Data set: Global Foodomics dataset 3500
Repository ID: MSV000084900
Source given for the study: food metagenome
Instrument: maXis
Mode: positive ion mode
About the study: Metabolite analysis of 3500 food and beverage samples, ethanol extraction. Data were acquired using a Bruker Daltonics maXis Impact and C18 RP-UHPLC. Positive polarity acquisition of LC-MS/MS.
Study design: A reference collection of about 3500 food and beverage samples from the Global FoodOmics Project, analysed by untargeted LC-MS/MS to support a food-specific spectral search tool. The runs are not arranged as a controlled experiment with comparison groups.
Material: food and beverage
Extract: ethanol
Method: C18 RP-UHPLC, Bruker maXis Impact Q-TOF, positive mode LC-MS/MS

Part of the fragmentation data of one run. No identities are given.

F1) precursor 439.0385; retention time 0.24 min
**minor (below 25%)** 382.0860, 381.0798, 367.1084, 366.1087, 112.8953, 98.9201, 96.9219
**major (above 25% of base peak)** 365.1059

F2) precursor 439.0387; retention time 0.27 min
**minor (below 25%)** 381.0801, 367.1087, 366.1103, 98.9193, 96.9220
**major (above 25% of base peak)** 365.1060

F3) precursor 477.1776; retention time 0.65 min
**minor (below 25%)** 459.1678, 347.1139, 277.0810, 259.0809, 242.1004, 236.0778, 228.0571, 218.0697, 164.0225, 146.0120
**major (above 25% of base peak)** 477.1761, 294.0848, 276.0743, 258.0721

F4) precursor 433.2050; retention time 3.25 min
**minor (below 25%)** 165.0884
**major (above 25% of base peak)** 433.2049

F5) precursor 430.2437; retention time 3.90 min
**minor (below 25%)** 430.2456, 271.0637, 242.1378, 217.1249, 176.0897, 165.0919, 160.0701, 159.0658, 124.1211, 123.1148, 115.0383, 102.0911, 99.0437
**major (above 25% of base peak)** 216.1243

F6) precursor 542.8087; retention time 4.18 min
**major (above 25% of base peak)** 437.2328, 393.2089, 351.2065, 349.1826, 326.1711, 245.1292, 227.1031, 217.1318, 204.1341, 199.1068, 171.1139, 133.0833, 120.0779, 89.0581

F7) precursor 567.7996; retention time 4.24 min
**minor (below 25%)** 565.2908, 564.7870, 564.2946, 481.2612, 463.2559, 437.2282, 305.1566, 261.1301, 199.0943, 177.1190, 111.0467, 89.0577
**major (above 25% of base peak)** 567.8001, 133.0857

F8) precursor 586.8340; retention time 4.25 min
**minor (below 25%)** 481.2665, 393.2130, 349.1828, 243.1207, 199.0924, 173.0781, 111.0441
**major (above 25% of base peak)** 437.2373, 305.1556, 261.1298, 217.1053, 177.1121, 133.0846, 89.0605

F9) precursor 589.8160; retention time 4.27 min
**minor (below 25%)** 587.2992, 586.8074, 586.3035, 481.2591, 461.1661, 437.2405, 393.2060, 349.1841, 305.1588, 261.1336, 217.1059, 133.0856, 89.0594
**major (above 25% of base peak)** 589.8133

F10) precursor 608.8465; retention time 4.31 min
**minor (below 25%)** 217.1064, 175.0969, 111.0431, 99.0419
**major (above 25% of base peak)** 525.2872, 481.2643, 437.2377, 419.2267, 393.2039, 349.1835, 305.1566, 177.1122, 133.0854, 89.0595

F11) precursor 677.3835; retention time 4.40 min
**minor (below 25%)** 675.8651, 525.2919, 305.1620, 261.1323
**major (above 25% of base peak)** 675.3584, 674.8579, 674.3593, 481.2634, 437.2369, 393.2072, 349.1841, 177.1105, 133.0865, 89.0613

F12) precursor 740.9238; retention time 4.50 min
**minor (below 25%)** 569.3130, 481.2581, 393.2103, 375.1963, 327.1989, 287.1502, 283.1738, 239.1501
**major (above 25% of base peak)** 437.2356, 349.1853, 331.1752, 177.1109, 133.0852, 89.0591

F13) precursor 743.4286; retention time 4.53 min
**minor (below 25%)** 741.3967, 740.8974, 740.3953, 481.2603, 437.2405, 419.2384, 393.2014, 261.1288, 219.1192, 175.0950, 87.0461
**major (above 25% of base peak)** 177.1125, 133.0859, 89.0607

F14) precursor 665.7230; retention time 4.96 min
**minor (below 25%)** 623.0360, 540.0026, 534.2477, 405.2102, 292.1266, 277.1590, 258.1107, 249.1618, 231.1688, 230.1127, 211.1432, 136.0736, 86.0972
**major (above 25% of base peak)** 622.0300

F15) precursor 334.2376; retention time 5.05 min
**minor (below 25%)** 220.1781, 203.1431, 149.0575, 133.1015, 123.1111, 116.0701
**major (above 25% of base peak)** 219.1754

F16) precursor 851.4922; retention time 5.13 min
**minor (below 25%)** 631.3499, 339.1391, 324.2256, 183.1499
**major (above 25% of base peak)** 550.2880, 441.3088, 438.2025, 437.2019, 409.2065, 338.1344, 231.1714, 211.1435, 169.1324, 86.0967

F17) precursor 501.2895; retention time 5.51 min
**minor (below 25%)** 284.1213, 265.1121, 253.1111, 220.1791, 203.1417, 167.0909, 144.0459, 139.0986, 124.0837, 123.0787, 122.0717
**major (above 25% of base peak)** 501.2891, 283.1222, 219.1751

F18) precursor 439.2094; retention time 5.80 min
**minor (below 25%)** 422.2630, 257.2120, 249.1093, 233.1072, 232.0995, 231.0523, 185.0739, 184.0344, 170.0876, 124.9993, 104.1063
**major (above 25% of base peak)** 231.0986, 184.0736

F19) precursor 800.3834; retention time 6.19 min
**minor (below 25%)** 800.3786, 764.3629, 602.3053, 584.2980, 556.2903, 536.2777, 476.2749, 336.2590, 188.0943, 152.0714, 140.0682
**major (above 25% of base peak)** 555.2840, 554.2874, 335.2584

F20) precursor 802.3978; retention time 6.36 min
**minor (below 25%)** 802.3940, 557.3131, 556.3024, 466.1302, 448.1228, 437.1959, 339.2798, 338.2790, 337.3269, 250.0510, 152.0713, 142.0220
**major (above 25% of base peak)** 337.2747, 220.0363

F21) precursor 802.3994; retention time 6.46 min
**minor (below 25%)** 802.4012, 604.3258, 586.3156, 538.2943, 478.2927, 338.2776, 294.0728, 220.0382, 188.0906, 152.0704, 140.0699
**major (above 25% of base peak)** 557.3066, 556.3047, 337.2737

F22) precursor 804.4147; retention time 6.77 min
**minor (below 25%)** 804.4117, 768.3900, 606.3414, 588.3292, 560.3289, 540.3098, 340.2934, 294.0731, 220.0360, 140.0678
**major (above 25% of base peak)** 559.3217, 558.3206, 339.2896, 152.0707

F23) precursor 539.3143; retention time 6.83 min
**minor (below 25%)** 539.3128, 502.3215, 484.2523, 483.1676, 439.2201, 359.2558, 338.2753, 337.2742, 184.0730, 146.9830, 105.1146, 86.0988
**major (above 25% of base peak)** 483.2473, 104.1069

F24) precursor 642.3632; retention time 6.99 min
**minor (below 25%)** 606.3358, 588.3268, 559.3224, 540.3084, 340.2956, 294.0735, 220.0379, 206.1008, 188.0921, 170.0779, 152.0727, 122.0598
**major (above 25% of base peak)** 558.3162, 339.2891

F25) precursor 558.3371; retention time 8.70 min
**minor (below 25%)** 310.2816
**major (above 25% of base peak)** 558.3374, 309.2794

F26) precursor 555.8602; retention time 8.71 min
**minor (below 25%)** 397.0090, 350.9749, 133.0844, 83.0872
**major (above 25% of base peak)** 310.2844, 309.2803

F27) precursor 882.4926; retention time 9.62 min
**minor (below 25%)** 880.4758, 578.5244, 577.5120, 307.9827, 306.9818, 303.9885, 284.0000, 269.0021, 267.9974, 184.0747, 104.1074
**major (above 25% of base peak)** 882.4915, 305.9799

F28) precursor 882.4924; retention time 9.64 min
**minor (below 25%)** 880.4853, 578.5248, 577.5182, 307.9836, 306.9825, 303.9848, 285.0016, 283.9978, 283.0178, 268.0034, 184.0715, 104.1048
**major (above 25% of base peak)** 882.4938, 305.9803

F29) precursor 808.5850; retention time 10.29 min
**minor (below 25%)** 808.5854, 806.5643, 750.5076, 749.5093, 626.5280, 625.5209, 603.5284, 185.0778, 146.9796, 124.9996
**major (above 25% of base peak)** 184.0731

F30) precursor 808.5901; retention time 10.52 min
**minor (below 25%)** 808.5847, 751.5192, 750.5049, 749.5126, 626.5209, 625.5140, 604.5383, 603.5417, 185.0745, 146.9813
**major (above 25% of base peak)** 184.0732

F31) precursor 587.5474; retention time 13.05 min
**major (above 25% of base peak)** 587.5469
